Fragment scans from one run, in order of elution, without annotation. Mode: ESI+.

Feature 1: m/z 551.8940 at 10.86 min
strong (>30%): 133.086 177.112 144.077 166.089 377.214
medium (5-30%): 188.104 199.170 525.288 421.241 333.198 155.100 289.163 255.239 419.225 117.093 227.200

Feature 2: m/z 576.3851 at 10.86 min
strong (>30%): 576.383
medium (5-30%): 166.093 177.115 283.263

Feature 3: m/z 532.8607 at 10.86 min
strong (>30%): 532.861
medium (5-30%): 166.091 177.114 395.221 525.288

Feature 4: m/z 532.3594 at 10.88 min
strong (>30%): 532.358
medium (5-30%): 133.086
weak (<5%): 144.078 177.113 166.091 525.282 481.257 221.136 377.216 333.185

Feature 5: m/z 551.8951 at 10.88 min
strong (>30%): 166.090 133.085 177.114 144.078 377.216 525.281 311.295

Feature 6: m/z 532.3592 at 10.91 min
strong (>30%): 532.358
medium (5-30%): 133.087 166.089
weak (<5%): 177.112 525.288 144.077 395.223 421.237 526.293

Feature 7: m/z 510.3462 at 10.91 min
strong (>30%): 510.346
medium (5-30%): 144.079 481.261 377.213
weak (<5%): 133.086 421.239 333.193 177.114 419.221

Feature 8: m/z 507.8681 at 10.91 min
strong (>30%): 133.087 481.256 177.114 221.138 144.077 377.214 166.091 333.189 421.249 289.156 375.202

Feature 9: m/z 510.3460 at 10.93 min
strong (>30%): 510.344
medium (5-30%): 144.077 166.093 133.084 421.248 377.219 177.113
weak (<5%): 481.264 188.104

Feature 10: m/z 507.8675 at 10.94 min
strong (>30%): 177.111 133.087 481.260 166.091 377.211 482.260
medium (5-30%): 144.078

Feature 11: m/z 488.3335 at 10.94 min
strong (>30%): 488.332
medium (5-30%): 482.268 481.264 166.087 177.113 133.086

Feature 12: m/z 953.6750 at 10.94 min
strong (>30%): 953.674
weak (<5%): 177.114 133.085 950.724 949.715

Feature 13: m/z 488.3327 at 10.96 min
strong (>30%): 488.331
medium (5-30%): 481.266 177.113 133.087 377.213 166.090 421.239 144.078 482.270

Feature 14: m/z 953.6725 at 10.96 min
strong (>30%): 953.674
weak (<5%): 950.721 133.087 177.115

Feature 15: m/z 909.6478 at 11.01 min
strong (>30%): 909.647
weak (<5%): 906.695

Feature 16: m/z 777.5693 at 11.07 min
strong (>30%): 777.569
weak (<5%): 133.085 177.111 184.074 775.537

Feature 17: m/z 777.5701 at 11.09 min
strong (>30%): 777.570
weak (<5%): 133.088

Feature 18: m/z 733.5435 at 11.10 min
strong (>30%): 733.543
weak (<5%): 731.539 133.083 731.404 184.076

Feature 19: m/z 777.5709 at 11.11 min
strong (>30%): 777.571
weak (<5%): 774.623 177.114 133.086 184.074

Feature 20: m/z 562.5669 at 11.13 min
strong (>30%): 562.567 281.297
medium (5-30%): 282.282 283.282 253.267 310.313
weak (<5%): 309.329

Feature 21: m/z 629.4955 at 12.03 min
strong (>30%): 629.497
medium (5-30%): 627.475

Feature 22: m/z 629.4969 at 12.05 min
strong (>30%): 629.497
weak (<5%): 627.476

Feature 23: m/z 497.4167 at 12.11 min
strong (>30%): 497.417
medium (5-30%): 495.566 494.565
weak (<5%): 250.258

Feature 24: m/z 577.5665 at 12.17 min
strong (>30%): 577.568
medium (5-30%): 283.262 311.299 297.279
weak (<5%): 575.400 298.279

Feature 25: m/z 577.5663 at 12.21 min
strong (>30%): 577.567
medium (5-30%): 283.267 280.263 298.280

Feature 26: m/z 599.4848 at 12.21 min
strong (>30%): 599.487
medium (5-30%): 597.470

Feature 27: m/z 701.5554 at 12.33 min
strong (>30%): 701.555
medium (5-30%): 309.280 699.532 281.251 310.280

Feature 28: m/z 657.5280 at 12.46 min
strong (>30%): 657.528
medium (5-30%): 309.280 655.505 310.283

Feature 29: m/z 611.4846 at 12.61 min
strong (>30%): 611.485
weak (<5%): 283.263 609.456

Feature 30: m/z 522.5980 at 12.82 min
strong (>30%): 522.598
weak (<5%): 270.321

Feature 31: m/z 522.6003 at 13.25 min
strong (>30%): 522.600
weak (<5%): 298.342

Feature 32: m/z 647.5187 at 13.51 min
strong (>30%): 647.520
medium (5-30%): 283.259 269.246
weak (<5%): 311.294

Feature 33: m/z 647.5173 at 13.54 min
strong (>30%): 647.516
medium (5-30%): 283.262 269.244 270.251

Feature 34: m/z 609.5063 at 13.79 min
strong (>30%): 609.505 607.527
medium (5-30%): 606.594

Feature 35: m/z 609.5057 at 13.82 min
strong (>30%): 609.505 607.527
medium (5-30%): 606.604 283.261

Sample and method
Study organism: Homo sapiens
MS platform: maXis
Preparation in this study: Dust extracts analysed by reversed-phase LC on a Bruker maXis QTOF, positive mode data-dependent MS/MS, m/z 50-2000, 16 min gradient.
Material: child mattress dust
Health: no asthma
Dataset: Mattress Dust
Accession: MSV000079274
